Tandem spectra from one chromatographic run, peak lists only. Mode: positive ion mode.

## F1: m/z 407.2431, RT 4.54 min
111.042 (74), 139.050 (74), 238.212 (69), 240.218 (62), 263.176 (67), 321.095 (95), 325.156 (82), 374.273 (71), 389.245 (100), 396.727 (62)

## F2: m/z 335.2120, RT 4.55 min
213.163 (29), 246.193 (21), 261.222 (40), 269.188 (27), 271.203 (100), 289.219 (34), 290.229 (28), 317.172 (24), 317.208 (42), 333.207 (87)

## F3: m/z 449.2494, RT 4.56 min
117.056 (73), 121.039 (57), 211.014 (53), 249.140 (54), 254.210 (100), 317.179 (59), 331.786 (77), 421.060 (55), 429.298 (66), 431.257 (53)

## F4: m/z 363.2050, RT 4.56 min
96.081 (79), 109.064 (73), 145.103 (87), 184.095 (87), 187.107 (62), 198.115 (65), 245.150 (100), 257.156 (63), 330.006 (63), 344.194 (65)

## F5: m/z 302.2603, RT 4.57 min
183.176 (6), 221.224 (6), 234.221 (4), 236.236 (15), 248.237 (8), 249.219 (4), 264.228 (5), 266.249 (100), 267.250 (24), 284.258 (26)

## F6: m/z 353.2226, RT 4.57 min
168.105 (18), 187.147 (17), 243.215 (76), 249.111 (22), 271.203 (90), 272.213 (22), 289.217 (100), 317.217 (19), 333.200 (19), 335.220 (63)

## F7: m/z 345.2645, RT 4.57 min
109.100 (14), 121.067 (20), 145.102 (16), 147.078 (16), 167.033 (15), 226.215 (100), 280.230 (17), 305.254 (16), 311.223 (15), 343.191 (19)

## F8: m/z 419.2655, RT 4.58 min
169.024 (75), 187.107 (78), 198.137 (95), 203.091 (79), 261.215 (81), 268.227 (93), 280.237 (82), 300.068 (80), 336.985 (84), 377.180 (100)

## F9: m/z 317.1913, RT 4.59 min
173.092 (32), 197.137 (27), 209.128 (26), 212.148 (26), 215.143 (60), 239.216 (27), 271.206 (100), 272.206 (29), 273.216 (33), 299.195 (53)

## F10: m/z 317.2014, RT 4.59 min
147.116 (20), 197.128 (23), 215.142 (50), 243.210 (27), 253.192 (41), 261.143 (20), 271.203 (100), 289.216 (16), 299.196 (26), 315.194 (44)

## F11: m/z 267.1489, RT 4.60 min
141.091 (80), 153.130 (61), 175.149 (63), 209.127 (50), 226.255 (47), 233.226 (54), 240.093 (46), 241.058 (45), 251.196 (100), 263.744 (52)

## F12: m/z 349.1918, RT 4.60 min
99.084 (23), 187.111 (22), 215.147 (26), 285.182 (53), 287.212 (22), 295.223 (28), 303.195 (62), 331.190 (23), 333.201 (100), 347.174 (24)

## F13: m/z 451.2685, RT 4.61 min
177.112 (38), 217.153 (36), 240.245 (25), 311.239 (28), 331.216 (35), 354.265 (32), 402.865 (41), 414.218 (27), 433.297 (30), 449.256 (100)

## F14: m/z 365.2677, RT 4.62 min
126.053 (32), 240.207 (16), 240.230 (53), 241.236 (20), 262.215 (53), 303.244 (35), 307.272 (100), 308.266 (17), 321.289 (20), 331.187 (20)

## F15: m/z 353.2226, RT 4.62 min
173.133 (28), 175.146 (12), 243.209 (15), 261.222 (45), 287.199 (11), 289.214 (24), 307.227 (26), 333.207 (100), 334.209 (35), 335.219 (46)

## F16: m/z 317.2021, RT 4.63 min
123.114 (20), 159.113 (27), 182.111 (21), 189.076 (21), 214.127 (20), 215.145 (25), 253.202 (32), 256.180 (21), 271.205 (100), 299.198 (22)

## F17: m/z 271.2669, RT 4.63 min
183.176 (3), 240.232 (100), 241.233 (12), 242.210 (2), 242.899 (2), 249.132 (3), 252.205 (2), 254.247 (12), 255.244 (3), 265.995 (2)

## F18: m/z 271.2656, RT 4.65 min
183.174 (11), 196.146 (5), 201.083 (6), 224.135 (5), 230.222 (6), 235.183 (7), 240.231 (100), 241.234 (30), 254.248 (15), 255.248 (7)

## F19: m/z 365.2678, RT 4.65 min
97.102 (44), 126.054 (46), 137.107 (43), 214.090 (42), 227.104 (49), 262.217 (100), 299.182 (44), 303.198 (47), 345.243 (44), 349.259 (87)

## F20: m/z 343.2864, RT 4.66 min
240.232 (100), 241.235 (16)

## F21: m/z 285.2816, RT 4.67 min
79.057 (5), 119.081 (4), 183.168 (3), 208.087 (4), 220.838 (5), 221.153 (4), 240.232 (100), 241.235 (32), 242.253 (3), 261.031 (4)

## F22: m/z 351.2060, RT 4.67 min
107.085 (32), 167.106 (41), 241.188 (28), 243.212 (25), 287.201 (42), 289.209 (21), 303.193 (21), 305.209 (23), 333.206 (100), 334.204 (28)

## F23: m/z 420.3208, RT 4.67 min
85.065 (87), 139.044 (72), 240.230 (73), 252.145 (94), 270.230 (100), 303.158 (78), 314.273 (93), 379.158 (71), 385.221 (82), 395.173 (73)

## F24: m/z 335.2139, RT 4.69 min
173.097 (35), 219.100 (68), 220.106 (15), 253.194 (14), 271.208 (96), 272.211 (32), 289.218 (100), 290.225 (20), 291.233 (15), 317.211 (14)

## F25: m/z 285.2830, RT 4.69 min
84.075 (5), 141.126 (6), 165.159 (6), 183.178 (7), 192.093 (5), 225.019 (5), 238.177 (5), 240.231 (100), 241.237 (30), 248.158 (4)

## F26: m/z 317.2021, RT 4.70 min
135.114 (11), 215.143 (36), 216.147 (11), 227.147 (18), 253.191 (15), 254.201 (11), 271.207 (100), 272.212 (9), 273.225 (11), 275.162 (13)

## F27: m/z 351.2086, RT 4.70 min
147.116 (43), 271.190 (55), 285.184 (57), 289.209 (60), 299.194 (50), 317.207 (45), 333.209 (50), 335.189 (47), 335.224 (100), 349.205 (56)

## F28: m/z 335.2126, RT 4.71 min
173.096 (20), 189.128 (7), 219.103 (50), 243.210 (12), 271.206 (64), 272.206 (18), 273.220 (9), 289.215 (100), 290.222 (10), 317.208 (16)

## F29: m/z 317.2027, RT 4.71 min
148.057 (20), 189.133 (16), 197.135 (18), 198.133 (17), 215.147 (24), 243.212 (18), 255.206 (18), 271.204 (100), 299.202 (26), 315.208 (23)

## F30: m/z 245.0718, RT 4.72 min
129.093 (100)

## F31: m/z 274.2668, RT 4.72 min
89.058 (65), 105.054 (100), 143.095 (68), 145.063 (71), 157.047 (48), 171.084 (54), 175.151 (71), 201.065 (54), 227.140 (76), 255.205 (54)

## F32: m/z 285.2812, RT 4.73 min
119.086 (34), 147.113 (37), 208.092 (39), 223.175 (39), 226.181 (32), 240.227 (100), 241.213 (29), 265.231 (40), 267.030 (36), 267.185 (38)

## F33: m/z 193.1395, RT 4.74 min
82.064 (18), 83.072 (100), 84.078 (12), 96.084 (18), 97.084 (15), 134.096 (16), 135.118 (10), 137.117 (17), 138.130 (43), 151.061 (17)

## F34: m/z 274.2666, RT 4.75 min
105.055 (12), 106.088 (15), 169.115 (13), 183.118 (13), 184.124 (13), 197.187 (15), 212.239 (100), 213.241 (21), 255.170 (13), 257.115 (16)

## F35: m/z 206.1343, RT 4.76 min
102.051 (3), 103.072 (4), 113.059 (5), 170.121 (7), 186.956 (5), 188.130 (19), 189.133 (4), 203.879 (3), 206.137 (100)

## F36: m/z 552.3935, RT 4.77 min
88.028 (26), 133.086 (43), 177.110 (28), 206.058 (78), 228.126 (100), 270.243 (30), 281.106 (28), 380.969 (34), 469.032 (27), 526.993 (31)

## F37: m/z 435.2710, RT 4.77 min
135.112 (19), 139.050 (100), 153.091 (18), 228.123 (40), 290.270 (21), 291.205 (19), 389.257 (44), 417.276 (77), 419.283 (21), 433.278 (21)

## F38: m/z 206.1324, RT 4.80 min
102.058 (69), 122.061 (83), 123.126 (100), 188.130 (68), 188.176 (79), 189.134 (63), 189.164 (75)

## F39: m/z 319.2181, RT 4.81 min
109.100 (16), 173.133 (11), 191.142 (13), 193.123 (23), 199.147 (16), 255.210 (77), 256.212 (15), 273.221 (100), 274.227 (23), 301.217 (58)

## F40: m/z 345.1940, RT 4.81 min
113.100 (14), 227.106 (14), 240.231 (100), 241.245 (12), 263.202 (26), 285.183 (14), 301.184 (16), 330.148 (12), 335.188 (11), 343.186 (11)

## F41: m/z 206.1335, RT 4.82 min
107.086 (87), 113.061 (68), 113.965 (46), 178.160 (95), 187.096 (86), 188.125 (100)

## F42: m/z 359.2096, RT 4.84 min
93.065 (7), 254.245 (32), 255.247 (15), 273.234 (7), 319.220 (12), 330.194 (8), 343.184 (7), 357.207 (100), 357.278 (8), 357.320 (10)

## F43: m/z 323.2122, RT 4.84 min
119.085 (29), 135.117 (23), 145.121 (24), 173.134 (60), 251.171 (27), 259.206 (70), 260.211 (26), 287.196 (28), 321.207 (32), 323.216 (100)

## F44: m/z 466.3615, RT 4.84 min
103.079 (25), 125.096 (27), 324.111 (26), 329.170 (29), 356.709 (27), 374.327 (50), 405.300 (100), 442.189 (26), 447.185 (24), 464.355 (49)

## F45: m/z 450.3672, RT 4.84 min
121.037 (19), 133.103 (22), 147.115 (16), 163.120 (15), 256.263 (64), 300.287 (100), 330.746 (14), 388.338 (36), 389.336 (16), 431.254 (21)

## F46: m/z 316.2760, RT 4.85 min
211.147 (11), 215.142 (19), 250.253 (18), 253.194 (20), 271.206 (59), 272.210 (12), 280.264 (100), 281.269 (19), 298.279 (17), 299.197 (11)

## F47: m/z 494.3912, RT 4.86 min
194.053 (12), 256.263 (73), 257.266 (20), 300.288 (100), 344.318 (39), 388.342 (25), 432.365 (30), 433.366 (21), 446.165 (18), 476.388 (15)

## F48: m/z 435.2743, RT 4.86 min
89.061 (20), 95.060 (19), 121.040 (23), 139.050 (100), 141.126 (40), 228.119 (44), 229.119 (21), 426.721 (21), 433.234 (19), 433.274 (20)

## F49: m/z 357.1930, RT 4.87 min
183.106 (86), 195.141 (68), 201.161 (79), 222.098 (74), 274.224 (55), 279.234 (68), 315.050 (70), 320.228 (100), 321.212 (62), 337.180 (63)

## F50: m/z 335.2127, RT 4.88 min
113.095 (25), 185.132 (31), 201.165 (13), 253.195 (28), 271.205 (100), 273.219 (15), 289.217 (76), 290.217 (14), 307.228 (35), 317.211 (35)

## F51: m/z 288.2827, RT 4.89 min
91.058 (85), 106.085 (83), 117.071 (92), 165.123 (93), 169.029 (95), 207.176 (86), 240.225 (84), 252.829 (100), 269.171 (88), 286.276 (60)

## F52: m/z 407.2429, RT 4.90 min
101.059 (20), 121.039 (31), 122.043 (13), 149.131 (13), 212.238 (100), 224.096 (11), 268.951 (10), 371.251 (14), 389.237 (37), 405.021 (11)

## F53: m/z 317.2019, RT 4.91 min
171.117 (46), 173.134 (15), 199.144 (23), 213.129 (16), 243.212 (15), 253.195 (15), 256.179 (19), 271.207 (100), 273.226 (26), 299.204 (44)

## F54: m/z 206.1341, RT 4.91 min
102.054 (100), 147.119 (62), 161.126 (71), 170.117 (54), 188.128 (72)

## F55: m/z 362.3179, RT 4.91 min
115.044 (44), 162.109 (46), 173.134 (38), 212.237 (100), 216.080 (45), 217.162 (45), 226.220 (48), 293.194 (39), 299.206 (40), 360.200 (40)

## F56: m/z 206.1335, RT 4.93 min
102.055 (53), 170.117 (61), 171.122 (47), 188.127 (100)

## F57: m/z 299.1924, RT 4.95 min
145.102 (100), 146.104 (14), 147.116 (16), 169.098 (11), 171.119 (10), 253.198 (17), 255.210 (29), 279.232 (13), 284.179 (27), 297.187 (11)

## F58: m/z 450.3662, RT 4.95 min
112.033 (5), 212.238 (100), 213.240 (9), 256.264 (10), 271.181 (4), 318.234 (4), 321.117 (4), 351.115 (4), 369.129 (4), 433.249 (4)

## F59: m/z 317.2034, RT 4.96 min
163.111 (33), 215.142 (50), 229.173 (30), 253.188 (24), 255.166 (25), 261.149 (28), 271.205 (100), 273.220 (29), 299.168 (24), 301.214 (42)

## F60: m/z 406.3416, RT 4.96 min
95.084 (30), 187.029 (30), 212.235 (100), 213.233 (37), 221.109 (37), 226.221 (40), 233.223 (32), 257.183 (32), 345.201 (29), 348.274 (29)

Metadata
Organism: Homo sapiens
MS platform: maXis
Preparation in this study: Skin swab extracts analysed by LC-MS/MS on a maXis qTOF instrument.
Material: skin swab extract
Data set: skin swabs
Tags: skin swabs, lesions
